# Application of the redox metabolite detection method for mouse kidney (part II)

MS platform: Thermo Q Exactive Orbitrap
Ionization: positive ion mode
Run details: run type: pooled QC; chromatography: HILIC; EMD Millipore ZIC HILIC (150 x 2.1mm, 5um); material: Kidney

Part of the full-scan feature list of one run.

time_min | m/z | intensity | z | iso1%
19.76 | 676.811 | 2.1e5 | - | -
19.76 | 208.938 | 2.0e5 | - | -
19.76 | 548.865 | 1.7e5 | - | -
19.76 | 738.813 | 1.3e5 | - | -
19.76 | 484.844 | 1.0e5 | - | -
19.76 | 727.821 | 9.7e4 | - | -
19.76 | 550.814 | 9.0e4 | - | -
19.76 | 612.838 | 8.7e4 | - | -
19.76 | 826.740 | 8.5e4 | - | -
19.76 | 707.811 | 7.9e4 | - | -
19.76 | 601.847 | 7.5e4 | - | -
19.76 | 519.838 | 5.8e4 | - | -
19.76 | 615.797 | 5.6e4 | - | -
19.76 | 637.779 | 5.2e4 | - | -
19.76 | 729.794 | 5.0e4 | - | -
19.76 | 811.803 | 5.0e4 | - | -
19.76 | 895.785 | 4.8e4 | - | -
19.76 | 634.820 | 4.7e4 | - | -
19.76 | 499.828 | 4.4e4 | - | -
19.76 | 884.795 | 4.4e4 | - | -
19.76 | 496.820 | 4.4e4 | - | -
19.76 | 866.727 | 3.2e4 | - | -
19.76 | 870.702 | 2.9e4 | - | -
19.78 | 252.928 | 3.4e5 | - | -
19.78 | 530.831 | 3.0e5 | - | -
19.78 | 636.795 | 2.8e5 | - | -
19.78 | 614.812 | 2.7e5 | - | -
19.78 | 654.830 | 2.7e5 | 1 | 12
19.78 | 658.775 | 2.4e5 | - | -
19.78 | 234.077 | 2.1e5 | - | -
19.78 | 632.848 | 2.0e5 | - | -
19.78 | 698.793 | 1.9e5 | - | -
19.78 | 312.907 | 1.5e5 | - | -
19.78 | 444.851 | 1.3e5 | - | -
19.78 | 804.759 | 1.2e5 | - | -
19.78 | 584.802 | 1.0e5 | - | -
19.78 | 685.830 | 9.1e4 | - | -
19.78 | 212.936 | 8.4e4 | - | -
19.78 | 742.756 | 7.8e4 | - | -
19.78 | 541.819 | 7.5e4 | - | -
19.78 | 928.759 | 6.7e4 | - | -
19.78 | 749.802 | 6.4e4 | - | -
19.78 | 130.958 | 6.1e4 | - | -
19.78 | 833.785 | 5.5e4 | - | -
19.78 | 791.793 | 5.4e4 | - | -
19.78 | 656.777 | 4.9e4 | - | -
19.78 | 802.783 | 4.6e4 | - | -
19.78 | 590.856 | 4.5e4 | - | -
19.78 | 550.837 | 4.3e4 | - | -
19.78 | 528.855 | 4.2e4 | - | -
19.78 | 728.751 | 4.0e4 | - | -
19.78 | 932.701 | 3.5e4 | - | -
19.78 | 548.809 | 3.4e4 | - | -
19.78 | 420.867 | 3.3e4 | - | -
19.81 | 508.847 | 3.0e5 | - | -
19.81 | 716.830 | 1.6e5 | - | -
19.81 | 286.928 | 1.4e5 | - | -
19.81 | 698.766 | 8.8e4 | - | -
19.81 | 418.872 | 7.2e4 | - | -
19.81 | 844.775 | 6.4e4 | - | -
19.81 | 603.819 | 6.1e4 | - | -
19.81 | 718.803 | 5.6e4 | - | -
19.81 | 561.828 | 5.5e4 | - | -
19.81 | 604.795 | 5.4e4 | - | -
19.81 | 497.856 | 5.3e4 | - | -
19.81 | 605.792 | 4.7e4 | - | -
19.81 | 590.807 | 4.6e4 | - | -
19.81 | 626.789 | 4.3e4 | - | -
19.81 | 477.842 | 4.0e4 | - | -
19.81 | 130.086 | 3.8e4 | - | -
19.81 | 549.803 | 3.8e4 | - | -
19.81 | 678.783 | 3.5e4 | - | -
19.81 | 125.107 | 3.2e4 | - | -
19.83 | 782.775 | 1.3e5 | - | -
19.83 | 690.762 | 4.3e4 | - | -
19.83 | 668.780 | 3.8e4 | - | -
19.83 | 320.904 | 3.2e4 | - | -
19.86 | 378.879 | 1.5e5 | - | -
19.86 | 764.739 | 9.1e4 | - | -
19.86 | 435.855 | 4.8e4 | - | -
19.86 | 187.133 | 4.6e4 | - | -
19.86 | 600.812 | 4.2e4 | - | -
19.86 | 202.933 | 3.6e4 | - | -
19.86 | 685.203 | 3.4e4 | - | -
19.88 | 486.865 | 3.0e5 | - | -
19.88 | 586.786 | 9.6e4 | - | -
19.88 | 157.086 | 4.4e4 | - | -
19.88 | 684.791 | 3.7e4 | - | -
19.88 | 456.857 | 3.7e4 | - | -
19.88 | 142.948 | 3.2e4 | - | -
19.91 | 484.896 | 3.0e5 | - | -
19.91 | 652.758 | 1.1e5 | - | -
19.91 | 352.900 | 5.9e4 | - | -
19.91 | 162.953 | 5.0e4 | - | -
19.91 | 250.933 | 3.7e4 | - | -
19.91 | 225.148 | 3.5e4 | - | -
19.91 | 224.185 | 3.0e4 | - | -
19.93 | 314.903 | 7.0e4 | - | -
19.93 | 736.742 | 5.0e4 | - | -
19.93 | 534.813 | 3.8e4 | - | -
19.93 | 225.196 | 3.7e4 | - | -
19.93 | 758.221 | 3.6e4 | - | -
19.93 | 820.724 | 3.3e4 | - | -
19.93 | 168.138 | 3.0e4 | - | -
19.96 | 494.815 | 4.7e4 | - | -
19.96 | 644.769 | 4.1e4 | - | -
19.96 | 136.076 | 2.9e4 | - | -
19.98 | 622.790 | 4.2e4 | - | -
19.98 | 145.170 | 3.3e4 | - | -
19.98 | 222.112 | 3.0e4 | - | -
20.01 | 630.780 | 6.5e4 | - | -
20.01 | 384.880 | 3.6e4 | - | -
20.01 | 350.892 | 3.2e4 | - | -
20.03 | 692.784 | 4.7e4 | - | -
20.03 | 195.983 | 4.5e4 | - | -
20.03 | 405.300 | 4.2e4 | - | -
20.03 | 714.766 | 3.7e4 | - | -
20.03 | 406.888 | 3.6e4 | - | -
20.03 | 162.907 | 3.5e4 | - | -
20.03 | 210.170 | 3.2e4 | - | -
20.03 | 500.819 | 3.1e4 | - | -
20.06 | 396.849 | 3.0e5 | - | -
20.06 | 462.820 | 2.1e5 | - | -
20.06 | 568.784 | 1.2e5 | - | -
20.06 | 502.813 | 1.2e5 | - | -
20.06 | 418.856 | 1.2e5 | - | -
20.06 | 502.839 | 6.7e4 | - | -
20.06 | 542.858 | 6.7e4 | - | -
20.06 | 608.778 | 6.1e4 | - | -
20.06 | 524.821 | 6.0e4 | - | -
20.06 | 480.857 | 5.9e4 | - | -
20.06 | 608.801 | 5.8e4 | - | -
20.06 | 322.877 | 4.8e4 | - | -
20.06 | 394.853 | 4.5e4 | - | -
20.06 | 586.821 | 4.4e4 | - | -
20.06 | 674.748 | 4.2e4 | - | -
20.06 | 292.882 | 4.1e4 | - | -
20.06 | 400.856 | 3.3e4 | - | -
20.08 | 334.874 | 2.6e5 | - | -
20.08 | 312.892 | 1.1e5 | - | -
20.08 | 440.840 | 1.0e5 | - | -
20.08 | 496.795 | 6.7e4 | - | -
20.08 | 562.767 | 6.7e4 | - | -
20.08 | 396.874 | 5.6e4 | - | -
20.08 | 273.960 | 5.5e4 | - | -
20.08 | 328.881 | 5.4e4 | - | -
20.08 | 186.918 | 5.1e4 | - | -
20.08 | 430.823 | 5.0e4 | - | -
20.08 | 274.944 | 4.7e4 | - | -
20.08 | 302.902 | 3.7e4 | - | -
20.08 | 428.842 | 3.5e4 | - | -
20.08 | 422.865 | 3.4e4 | - | -
20.08 | 340.916 | 3.3e4 | - | -
20.08 | 374.903 | 3.0e4 | - | -
20.11 | 478.794 | 1.4e5 | - | -
20.11 | 518.787 | 6.3e4 | - | -
20.11 | 224.912 | 5.0e4 | - | -
20.13 | 284.867 | 1.3e5 | - | -
20.13 | 324.859 | 9.3e4 | - | -
20.13 | 390.831 | 9.1e4 | - | -
20.13 | 268.902 | 8.3e4 | - | -
20.13 | 252.890 | 6.9e4 | - | -
20.13 | 242.910 | 6.3e4 | - | -
20.13 | 228.910 | 4.1e4 | - | -
20.13 | 159.065 | 3.2e4 | - | -
20.16 | 372.830 | 2.4e5 | - | -
20.16 | 350.848 | 1.6e5 | - | -
20.16 | 412.823 | 1.4e5 | - | -
20.16 | 218.896 | 1.4e5 | - | -
20.16 | 500.870 | 7.2e4 | - | -
20.16 | 434.831 | 6.4e4 | - | -
20.16 | 584.759 | 5.6e4 | - | -
20.16 | 558.831 | 5.4e4 | - | -
20.16 | 496.831 | 5.3e4 | - | -
20.16 | 512.769 | 5.2e4 | - | -
20.16 | 382.842 | 4.4e4 | - | -
20.16 | 404.824 | 3.9e4 | - | -
20.16 | 460.823 | 3.7e4 | - | -
20.16 | 374.828 | 3.3e4 | - | -
20.16 | 200.863 | 3.3e4 | - | -
20.18 | 494.769 | 1.0e5 | - | -
20.18 | 456.813 | 6.5e4 | - | -
20.18 | 308.856 | 6.4e4 | - | -
20.18 | 196.938 | 6.2e4 | - | -
20.18 | 300.894 | 5.5e4 | - | -
20.18 | 528.743 | 4.8e4 | - | -
20.21 | 222.917 | 8.6e4 | - | -
20.21 | 202.918 | 7.3e4 | - | -
20.21 | 534.787 | 3.5e4 | - | -
20.21 | 594.718 | 3.4e4 | - | -
20.23 | 328.866 | 9.5e4 | - | -
20.23 | 510.742 | 9.3e4 | - | -
20.23 | 378.872 | 8.5e4 | - | -
20.23 | 406.804 | 8.2e4 | - | -
20.23 | 574.805 | 6.6e4 | - | -
20.23 | 472.788 | 5.1e4 | - | -
20.23 | 412.848 | 4.8e4 | - | -
20.23 | 390.802 | 4.1e4 | - | -
20.23 | 504.723 | 4.1e4 | - | -
20.23 | 356.890 | 4.1e4 | - | -
